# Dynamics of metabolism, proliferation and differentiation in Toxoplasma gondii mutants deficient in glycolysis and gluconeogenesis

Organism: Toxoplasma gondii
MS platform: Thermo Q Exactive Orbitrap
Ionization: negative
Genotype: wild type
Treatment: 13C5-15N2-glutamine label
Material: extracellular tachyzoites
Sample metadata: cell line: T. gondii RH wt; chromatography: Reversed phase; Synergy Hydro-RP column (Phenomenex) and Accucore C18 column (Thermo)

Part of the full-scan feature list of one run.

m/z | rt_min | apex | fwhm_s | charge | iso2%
276.961 | 1.40 | 1.2e5 | 3 | - | -
182.945 | 1.40 | 1.1e5 | 2 | - | -
562.869 | 1.40 | 1.1e5 | 3 | - | -
750.816 | 1.40 | 1.0e5 | 1 | - | -
520.858 | 1.40 | 1.0e5 | 2 | - | -
473.926 | 1.40 | 9.7e4 | 2 | - | -
150.953 | 1.40 | 9.6e4 | 3 | - | -
474.923 | 1.40 | 9.2e4 | 2 | - | -
123.901 | 1.40 | 8.5e4 | 2 | - | -
218.982 | 1.40 | 8.3e4 | 4 | - | -
161.947 | 1.40 | 8.1e4 | 2 | - | -
376.919 | 1.40 | 7.1e4 | 2 | - | -
234.935 | 1.40 | 6.9e4 | 2 | - | -
162.980 | 1.40 | 5.3e4 | 2 | - | -
422.887 | 1.40 | 3.3e5 | 2 | - | -
776.814 | 1.40 | 2.8e5 | 2 | - | -
646.856 | 1.40 | 2.7e5 | 2 | - | -
648.952 | 1.40 | 2.7e5 | 2 | 1 | -
552.846 | 1.40 | 2.1e5 | 3 | - | -
501.921 | 1.40 | 2.1e5 | 3 | - | -
312.903 | 1.40 | 2.0e5 | 3 | - | -
182.858 | 1.40 | 1.9e5 | 2 | - | -
778.813 | 1.40 | 1.8e5 | 2 | - | -
432.910 | 1.40 | 1.8e5 | 3 | - | -
328.881 | 1.40 | 1.8e5 | 3 | - | -
266.925 | 1.40 | 1.7e5 | 2 | - | -
648.855 | 1.40 | 1.6e5 | 2 | - | -
472.925 | 1.40 | 1.5e5 | 2 | - | -
302.874 | 1.40 | 1.5e5 | 2 | - | -
604.882 | 1.40 | 1.5e5 | 2 | 1 | -
102.988 | 1.40 | 1.3e5 | 5 | - | -
314.900 | 1.40 | 1.2e5 | 3 | - | -
448.888 | 1.40 | 1.0e5 | 2 | - | -
458.839 | 1.40 | 8.8e4 | 2 | - | -
426.884 | 1.40 | 7.4e4 | 2 | - | -
316.898 | 1.40 | 7.1e4 | 3 | - | -
319.889 | 1.40 | 6.9e4 | 2 | - | -
332.876 | 1.40 | 6.0e4 | 1 | - | -
118.965 | 1.41 | 2.8e5 | 5 | - | -
302.952 | 1.41 | 2.6e5 | 3 | - | -
534.972 | 1.41 | 2.5e5 | 2 | - | -
616.996 | 1.41 | 2.3e5 | 3 | 1 | 57
197.902 | 1.41 | 2.3e5 | 3 | - | -
140.867 | 1.41 | 2.1e5 | 3 | - | -
746.799 | 1.41 | 2.0e5 | 2 | - | -
438.865 | 1.41 | 1.6e5 | 3 | - | -
762.932 | 1.41 | 1.5e5 | 2 | - | -
714.844 | 1.41 | 1.4e5 | 1 | - | -
488.040 | 1.41 | 1.4e5 | 1 | - | -
284.020 | 1.41 | 1.4e5 | 3 | - | -
303.912 | 1.41 | 1.3e5 | 2 | - | -
306.869 | 1.41 | 1.2e5 | 1 | - | -
664.931 | 1.41 | 1.1e5 | 1 | - | -
330.878 | 1.41 | 1.0e5 | 3 | - | -
276.876 | 1.41 | 9.2e4 | 2 | - | -
390.039 | 1.41 | 9.0e4 | 2 | - | -
778.910 | 1.41 | 7.1e4 | 1 | - | -
584.885 | 1.41 | 3.6e5 | 2 | 1 | 48
556.891 | 1.41 | 3.5e5 | 1 | 1 | 49
730.821 | 1.41 | 3.3e5 | 1 | 1 | 32
275.056 | 1.41 | 3.2e5 | 3 | - | -
632.818 | 1.41 | 3.2e5 | 2 | - | -
417.043 | 1.41 | 3.1e5 | 2 | - | -
286.975 | 1.41 | 3.1e5 | 2 | - | -
426.931 | 1.41 | 2.7e5 | 1 | - | -
455.928 | 1.41 | 2.2e5 | 2 | - | -
572.869 | 1.41 | 2.2e5 | 2 | - | -
456.925 | 1.41 | 2.1e5 | 2 | - | -
346.895 | 1.41 | 2.0e5 | 4 | - | -
290.021 | 1.41 | 1.8e5 | 1 | - | -
152.978 | 1.41 | 1.6e5 | 2 | - | -
490.875 | 1.41 | 1.6e5 | 1 | - | -
188.893 | 1.41 | 1.5e5 | 1 | - | -
401.065 | 1.41 | 1.5e5 | 1 | - | -
564.982 | 1.41 | 1.4e5 | 1 | - | -
428.929 | 1.41 | 1.4e5 | 1 | - | -
949.293 | 1.41 | 1.3e5 | 3 | - | -
746.954 | 1.41 | 1.3e5 | 2 | - | -
261.076 | 1.41 | 1.3e5 | 2 | - | -
184.857 | 1.41 | 1.2e5 | 2 | - | -
398.001 | 1.41 | 1.1e5 | 2 | - | -
115.920 | 1.41 | 9.8e4 | 4 | - | -
103.039 | 1.41 | 8.7e4 | 1 | - | -
700.965 | 1.41 | 3.4e5 | 3 | 1 | 31
716.939 | 1.41 | 2.5e5 | 2 | - | -
700.805 | 1.41 | 2.1e5 | 1 | - | -
602.960 | 1.41 | 1.8e5 | 2 | - | -
144.903 | 1.41 | 1.4e5 | 2 | - | -
814.787 | 1.41 | 1.2e5 | 1 | - | -
150.982 | 1.41 | 1.2e5 | 2 | - | -
370.940 | 1.41 | 8.6e4 | 2 | - | -
481.030 | 1.41 | 7.5e4 | 1 | - | -
473.002 | 1.42 | 3.4e5 | 2 | - | -
736.837 | 1.42 | 3.2e5 | 1 | - | -
374.060 | 1.42 | 2.0e5 | 1 | - | -
670.948 | 1.42 | 2.0e5 | 1 | - | -
784.927 | 1.42 | 1.7e5 | 2 | - | -
290.991 | 1.42 | 1.7e5 | 2 | - | -
458.028 | 1.42 | 1.6e5 | 3 | - | -
375.056 | 1.42 | 1.5e5 | 1 | - | -
